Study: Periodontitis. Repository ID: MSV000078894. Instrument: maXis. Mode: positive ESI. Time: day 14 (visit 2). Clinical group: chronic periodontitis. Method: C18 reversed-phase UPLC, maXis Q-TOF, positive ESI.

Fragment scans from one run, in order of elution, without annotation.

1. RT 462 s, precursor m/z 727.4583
mz,Intensity
198.0896,2
214.1189,2
604.5004,3
638.7133,2
680.6851,2
686.7160,2
704.3544,2
718.9700,2
727.4598,100

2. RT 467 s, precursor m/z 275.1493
mz,Intensity
152.9505,8
180.9465,10
190.9493,6
198.9307,30
199.9294,6
212.9143,10
214.9247,10
216.9393,39
222.8969,8
226.9361,7
232.9276,7
233.1647,12
234.9529,100
235.9487,18
239.9609,13
248.9402,14
252.9240,9
252.9669,19
257.9650,20
258.9674,9
262.9278,8
273.3019,11

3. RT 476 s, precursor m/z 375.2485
mz,Intensity
162.9431,5
249.1167,4
269.1459,5
272.8836,4
274.9483,7
288.8946,5
291.8564,5
320.8857,5
321.9375,5
327.1385,4
329.8866,5
332.3793,6
335.9073,8
343.8907,6
346.9029,5
350.8611,6
353.2029,4
354.8856,11
356.7278,5
359.8762,4
370.9138,6
375.2505,100

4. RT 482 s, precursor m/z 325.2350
mz,Intensity
119.9332,6
152.9532,7
158.9310,6
171.9796,6
210.0139,7
229.2035,6
238.8712,7
246.8806,7
260.9070,7
267.1585,6
272.8780,6
281.1391,7
282.9029,12
283.8864,6
285.1736,9
286.9238,6
290.8927,9
298.9116,9
299.9034,17
305.8857,7
314.8087,7
325.2343,100

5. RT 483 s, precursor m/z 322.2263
mz,Intensity
159.0639,14
191.0771,18
233.8970,15
234.8987,17
242.9459,16
246.8891,16
268.9141,16
270.9272,10
278.8995,18
279.1537,27
279.2266,21
282.9258,16
285.1729,10
290.9031,14
295.0670,10
298.9187,16
299.9055,11
303.1788,12
304.1943,18
305.9275,16
310.2243,17
322.2269,100

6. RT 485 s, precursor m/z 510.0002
mz,Intensity
104.1074,63
125.0269,9
167.9805,12
184.0734,68
185.0754,12
258.0874,8
367.3410,7
385.7939,8
391.7737,7
397.1784,10
398.8393,8
428.8384,10
435.8342,9
437.3244,7
438.8416,8
454.8127,7
468.9164,7
470.3213,7
490.1450,7
492.8299,7
507.3307,100
508.3267,42

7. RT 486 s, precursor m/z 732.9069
mz,Intensity
105.0687,9
184.0731,32
427.2064,6
449.2323,11
533.3571,7
603.7480,10
657.8331,10
662.2094,8
673.0820,7
711.2593,10
729.3149,10
732.9061,100

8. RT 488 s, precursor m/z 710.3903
mz,Intensity
105.0749,6
133.0994,7
140.0795,5
183.8563,7
184.0738,5
200.1023,5
441.2429,4
488.8031,7
522.8622,7
551.9590,7
618.1777,4
626.0674,5
644.7270,5
659.3741,6
672.7371,5
707.3740,6
707.8877,7
708.3951,4
708.4551,5
710.3953,100

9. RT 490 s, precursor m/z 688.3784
mz,Intensity
120.9699,8
184.0748,6
186.0823,10
271.1543,7
287.1392,6
306.1783,7
375.1920,6
419.2315,8
463.2420,6
546.2960,6
550.5616,6
561.4278,9
585.8850,7
589.7567,10
591.2452,7
597.7280,8
608.8992,9
616.7563,8
632.8868,9
644.7629,7
685.3685,14
688.3756,100

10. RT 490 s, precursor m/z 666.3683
mz,Intensity
102.0691,7
165.1583,6
200.1010,6
227.1230,6
251.1413,8
331.1707,11
441.7523,7
471.7457,7
474.4752,7
478.8387,6
495.3497,6
507.8024,7
563.2953,6
572.2513,6
577.8213,6
592.6386,7
606.4088,6
614.3423,5
619.7386,7
621.7844,6
663.4697,10
666.3682,100

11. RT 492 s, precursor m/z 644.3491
mz,Intensity
105.0643,6
227.1202,5
243.1013,8
375.1968,7
397.7133,6
426.8460,7
472.3358,5
517.7913,7
584.7743,7
641.3384,15
644.3524,100

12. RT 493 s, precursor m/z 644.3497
mz,Intensity
105.0674,5
221.1052,7
243.1475,7
271.1522,5
276.1299,7
340.1979,7
375.2001,9
380.8453,8
405.1912,11
419.2211,6
483.7774,7
549.4064,7
583.4182,8
630.3379,8
639.3458,5
641.3674,9
641.8463,16
642.3353,5
644.3488,100

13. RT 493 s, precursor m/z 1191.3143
mz,Intensity
270.3151,100
271.3202,17
272.3162,6
922.0167,36
923.0101,10
1091.5167,6

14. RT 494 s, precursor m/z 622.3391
mz,Intensity
105.0678,5
126.0641,6
167.0857,3
227.1258,5
243.1262,4
270.3188,5
287.1500,6
327.2048,3
332.8504,5
343.9825,4
362.2814,4
363.3724,3
437.2119,4
462.2864,3
462.3377,4
491.0653,4
507.2743,6
551.3063,6
619.3230,4
619.8367,5
620.3422,4
622.3385,100

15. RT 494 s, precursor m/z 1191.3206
mz,Intensity
270.3156,100
271.3199,32
272.3147,4
922.0052,17
922.9957,7
923.0361,5
1133.4484,5

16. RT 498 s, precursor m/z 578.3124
mz,Intensity
214.1350,8
228.1296,6
243.1217,8
392.8476,5
489.3136,6
517.2887,8
551.8705,8
575.2969,7
575.4069,10
575.4453,6
575.8128,13
576.3412,12
578.3124,100

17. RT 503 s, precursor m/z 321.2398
mz,Intensity
134.9412,4
196.9354,4
199.8851,4
205.9158,4
223.9258,4
224.8907,4
232.9294,6
249.9133,5
252.9114,8
254.8813,4
272.8878,7
281.8963,6
288.9047,4
290.9000,14
291.8020,4
291.8924,6
292.9037,6
297.2489,4
297.9213,5
298.8944,7
307.2229,6
321.2407,100

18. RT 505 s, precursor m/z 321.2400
mz,Intensity
143.9961,7
203.9201,7
212.0679,7
216.1447,7
232.9338,9
233.9270,7
267.9197,7
280.9052,5
282.9032,6
290.9031,13
299.8959,10
300.8977,8
312.9519,7
321.2408,100

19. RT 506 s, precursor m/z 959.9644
mz,Intensity
242.1548,5
337.0873,9
419.2316,6
497.9025,8
557.3265,8
736.7179,9
854.6063,10
957.5288,100
959.9615,83

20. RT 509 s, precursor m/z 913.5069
mz,Intensity
274.1450,6
463.2455,5
913.5057,100

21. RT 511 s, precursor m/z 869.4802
mz,Intensity
214.1178,4
215.0909,4
257.1350,4
258.1514,7
287.1514,5
419.2290,6
539.2502,6
689.1318,6
869.4802,100

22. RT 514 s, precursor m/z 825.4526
mz,Intensity
123.1186,8
127.0351,9
156.0709,12
199.0901,7
243.1165,10
245.1219,5
271.1585,6
334.9012,6
391.2074,6
422.1786,8
602.7269,9
640.6882,6
689.1422,9
710.6727,6
825.4526,100

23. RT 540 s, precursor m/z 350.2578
mz,Intensity
103.1146,2
112.0285,26
131.0013,8
147.8422,2
149.0130,2
189.7819,2
193.9441,2
223.0488,13
231.1434,18
232.1517,3
241.1489,2
281.9001,2
295.1997,4
296.2010,5
307.2614,3
309.9024,2
313.2054,9
313.2850,2
314.2117,5
331.2133,6
340.0881,2
350.2589,100

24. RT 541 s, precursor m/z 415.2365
mz,Intensity
112.9884,11
140.9909,8
177.0050,14
295.1949,73
296.1917,21
313.2051,90
314.2104,16
331.2136,100
332.2188,13
344.0420,8
351.7722,8
353.2603,12
369.0603,10
369.2288,47
369.3299,8
369.7387,23
370.2349,12
379.2406,8
387.2385,31
392.2808,7
394.2676,7
415.2354,77

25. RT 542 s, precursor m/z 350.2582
mz,Intensity
103.0221,10
112.0283,100
112.9910,5
121.0333,6
121.0663,4
131.0018,49
132.0109,4
149.0100,13
167.0224,4
223.0507,40
224.0518,4
225.0453,4
231.1417,14
232.1519,5
295.1958,27
296.1991,4
313.2053,36
314.2068,9
315.2018,4
331.2161,33
332.2177,8
350.2578,93

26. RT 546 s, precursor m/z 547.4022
mz,Intensity
237.0614,6
267.1297,6
272.8912,14
279.9131,7
293.1776,64
294.1774,16
295.1949,6
308.9012,8
311.1889,100
312.1884,22
313.1909,7
315.1895,6
322.3903,6
329.1994,34
329.2628,9
331.2152,8
364.1840,6
425.1540,6
515.4443,6
524.2223,7
545.4103,8
547.3985,9

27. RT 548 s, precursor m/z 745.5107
mz,Intensity
184.0735,10
295.1934,65
296.1969,13
313.2058,85
314.2054,17
331.2152,66
332.2194,12
349.2266,7
357.2385,5
369.2318,41
370.2393,9
387.2401,18
405.2466,6
415.2367,100
416.2384,23
417.2439,5
433.2453,17
625.4667,9
699.5092,45
700.5093,20
701.5085,8
745.5111,36

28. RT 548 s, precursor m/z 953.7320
mz,Intensity
293.1764,19
295.1931,23
296.1925,10
299.1955,7
311.1887,27
313.2068,42
314.2086,11
329.2089,17
331.2125,34
332.2147,6
369.2329,13
370.2451,8
387.2383,7
388.2506,6
605.4453,6
623.4548,100
624.4578,56
625.4656,15
626.4600,11
699.5150,10
700.4905,6
953.7293,42

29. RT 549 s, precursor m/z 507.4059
mz,Intensity
109.1006,7
207.0710,24
208.0771,7
209.0678,9
222.1117,7
313.2078,7
313.2674,13
332.2140,6
342.2687,100
342.7716,62
343.2680,40
343.7710,7
369.0354,7
371.2638,31
372.2688,10
373.2658,17
374.2954,7
389.2792,6
438.2085,6
440.2237,7
444.0415,6
456.7053,7

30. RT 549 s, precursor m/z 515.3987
mz,Intensity
112.0284,9
131.0026,5
149.0117,2
223.0492,11
231.1439,19
240.1476,3
295.1948,9
313.2052,10
313.2744,3
314.2093,2
331.2168,8
350.2596,100
350.7619,40
351.2619,13
351.7634,3
352.2580,2
359.2635,2
369.2287,2
387.2427,13
388.2455,3
405.2513,3
515.3969,24
